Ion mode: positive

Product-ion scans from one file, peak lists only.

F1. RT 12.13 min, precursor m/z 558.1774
44.049; 22 | 62.061; 21 | 198.054; 37 | 216.064; 100

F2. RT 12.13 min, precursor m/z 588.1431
166.043; 6 | 176.996; 14 | 216.060; 7 | 238.040; 100 | 354.159; 6 | 369.066; 6 | 373.093; 28 | 391.095; 7 | 426.093; 21 | 465.137; 21 | 492.109; 6 | 501.039; 6 | 529.338; 6 | 545.109; 79 | 552.133; 7

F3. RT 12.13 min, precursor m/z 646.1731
198.054; 7 | 216.062; 100

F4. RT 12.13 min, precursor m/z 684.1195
147.046; 3 | 163.061; 10 | 216.072; 3 | 221.085; 14 | 225.051; 3 | 281.034; 3 | 281.046; 7 | 324.109; 3 | 324.126; 7 | 325.112; 10 | 341.016; 23 | 342.136; 10 | 346.960; 14 | 355.063; 18 | 364.969; 7 | 408.018; 24 | 427.760; 3 | 429.083; 100 | 469.066; 64

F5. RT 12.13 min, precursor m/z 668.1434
216.064; 4 | 238.036; 24 | 238.046; 100 | 392.033; 11 | 453.093; 27 | 475.073; 4 | 668.139; 5

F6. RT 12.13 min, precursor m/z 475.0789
167.977; 14 | 198.979; 23 | 260.024; 100

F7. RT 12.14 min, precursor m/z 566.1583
44.050; 12 | 152.064; 12 | 198.049; 37 | 216.063; 50 | 224.043; 37 | 232.086; 12 | 241.032; 12 | 250.108; 25 | 266.068; 25 | 284.065; 25 | 307.032; 25 | 325.040; 25 | 332.062; 12 | 343.069; 37 | 365.063; 12 | 365.112; 25 | 386.105; 100 | 394.142; 25 | 404.107; 25 | 470.058; 12 | 548.151; 37 | 566.152; 25

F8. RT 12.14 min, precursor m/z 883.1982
238.044; 26 | 453.099; 100 | 668.139; 57

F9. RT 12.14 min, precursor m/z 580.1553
176.993; 8 | 195.002; 20 | 238.047; 100 | 365.105; 3

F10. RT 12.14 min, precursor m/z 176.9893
43.019; 20 | 46.030; 12 | 65.038; 4 | 70.028; 20 | 71.030; 12 | 74.021; 100 | 75.025; 20 | 87.044; 12 | 88.039; 20 | 89.042; 65 | 100.010; 12 | 104.048; 3

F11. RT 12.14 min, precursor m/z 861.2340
216.060; 27 | 431.116; 100 | 646.176; 7

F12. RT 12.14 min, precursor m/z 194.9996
43.015; 29 | 45.034; 100 | 77.037; 33 | 95.056; 33 | 107.082; 33 | 120.086; 29 | 133.026; 33 | 150.059; 29 | 163.042; 67

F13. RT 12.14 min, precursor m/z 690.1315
238.051; 6 | 260.031; 100 | 414.027; 6 | 475.079; 62

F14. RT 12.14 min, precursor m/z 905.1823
260.026; 5 | 454.094; 4 | 475.069; 100 | 690.130; 72

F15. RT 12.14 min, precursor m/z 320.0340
44.049; 100 | 171.102; 11 | 216.958; 11 | 275.242; 11

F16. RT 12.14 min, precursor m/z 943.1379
513.027; 3 | 667.004; 3 | 698.908; 5 | 728.095; 100 | 759.965; 5 | 821.044; 7 | 882.057; 7

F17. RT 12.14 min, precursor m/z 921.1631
491.028; 7 | 491.053; 7 | 645.045; 5 | 706.110; 100 | 921.162; 19

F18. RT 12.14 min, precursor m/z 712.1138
260.024; 7 | 435.991; 5 | 497.037; 9 | 497.066; 100 | 651.053; 5

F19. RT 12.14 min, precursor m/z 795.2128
86.096; 6 | 194.997; 6 | 238.042; 100 | 262.033; 5 | 453.091; 56

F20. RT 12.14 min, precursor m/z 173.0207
43.013; 7 | 43.016; 14 | 69.043; 7 | 70.063; 55 | 72.079; 14 | 76.020; 28 | 83.050; 21 | 95.082; 6 | 98.982; 100 | 103.031; 14 | 129.072; 6

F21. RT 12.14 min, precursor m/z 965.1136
463.025; 3 | 534.047; 3 | 689.007; 4 | 750.069; 11 | 857.388; 3 | 904.058; 15 | 965.110; 100

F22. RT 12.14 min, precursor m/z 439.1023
221.021; 29 | 312.120; 29 | 347.086; 100 | 347.096; 100 | 368.178; 29 | 421.098; 67

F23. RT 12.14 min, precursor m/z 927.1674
453.103; 6 | 497.053; 35 | 497.072; 87 | 555.107; 6 | 651.035; 7 | 700.000; 6 | 712.107; 100 | 712.852; 6 | 855.750; 6 | 917.999; 6

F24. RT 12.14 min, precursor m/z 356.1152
61.025; 24 | 79.055; 21 | 85.026; 100 | 99.040; 21 | 109.025; 21 | 115.036; 24 | 123.122; 21 | 127.026; 24 | 143.022; 24 | 143.034; 50 | 208.942; 21 | 232.087; 21 | 242.912; 24 | 255.038; 50 | 339.156; 24

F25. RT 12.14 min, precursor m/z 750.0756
202.201; 15 | 238.041; 17 | 393.998; 15 | 407.082; 17 | 477.223; 15 | 513.037; 35 | 736.106; 15 | 750.086; 100

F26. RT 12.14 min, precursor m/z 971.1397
198.971; 2 | 629.119; 3 | 713.410; 2 | 734.093; 11 | 734.116; 13 | 850.126; 2 | 953.215; 2 | 971.150; 100

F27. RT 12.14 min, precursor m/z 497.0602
167.977; 10 | 198.977; 16 | 260.029; 100 | 365.100; 4 | 436.012; 6 | 497.062; 10

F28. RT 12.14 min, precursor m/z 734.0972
260.015; 33 | 495.441; 10 | 497.059; 100 | 673.003; 11 | 673.058; 33

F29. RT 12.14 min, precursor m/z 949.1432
486.075; 3 | 550.931; 8 | 673.007; 4 | 733.071; 4 | 734.093; 77 | 841.941; 3 | 888.102; 12 | 949.153; 100

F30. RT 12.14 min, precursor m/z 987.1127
422.858; 8 | 594.577; 8 | 644.088; 9 | 734.081; 9 | 750.091; 18 | 978.513; 9 | 987.114; 100
